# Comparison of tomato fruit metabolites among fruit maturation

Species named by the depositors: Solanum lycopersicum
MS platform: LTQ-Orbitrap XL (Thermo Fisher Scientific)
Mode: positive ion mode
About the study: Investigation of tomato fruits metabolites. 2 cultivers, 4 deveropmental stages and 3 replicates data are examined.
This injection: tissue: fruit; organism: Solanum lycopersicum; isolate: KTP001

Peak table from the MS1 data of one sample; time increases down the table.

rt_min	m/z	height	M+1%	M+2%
26.11	378.045	4.0e4	-	-
26.11	239.128	3.7e4	-	-
26.13	118.506	2.5e5	-	-
26.13	122.288	1.7e5	-	-
26.13	560.237	1.4e5	65	-
26.13	474.358	1.3e5	-	-
26.13	555.296	1.1e5	65	-
26.13	327.075	8.9e4	-	-
26.13	304.175	5.8e4	-	-
26.13	555.259	5.6e4	-	-
26.13	118.618	5.1e4	-	-
26.13	271.154	3.9e4	-	-
26.13	269.175	3.8e4	-	-
26.13	569.243	3.5e4	-	-
26.15	123.080	1.6e5	-	-
26.15	371.316	8.2e4	-	-
26.15	199.304	8.0e4	-	-
26.15	1118.723	6.7e4	-	-
26.15	1085.573	5.3e4	-	-
26.15	273.170	5.3e4	-	-
26.15	577.828	4.1e4	-	-
26.15	380.228	3.4e4	-	-
26.18	181.122	5.4e4	-	-
26.18	334.186	4.4e4	-	-
26.18	290.160	4.2e4	-	-
26.18	576.389	3.9e4	-	-
26.18	336.202	3.8e4	-	-
26.18	207.159	3.6e4	-	-
26.18	287.149	3.4e4	-	-
26.20	229.143	7.0e4	-	-
26.20	195.138	3.3e4	-	-
26.23	104.071	4.5e4	-	-
26.23	121.122	3.5e4	-	-
26.26	327.070	7.5e4	-	-
26.26	199.306	5.9e4	-	-
26.26	1032.537	4.2e4	-	-
26.29	197.117	5.7e4	-	-
26.32	392.228	3.6e4	-	-
26.35	306.191	4.4e4	-	-
26.39	235.176	7.2e4	-	-
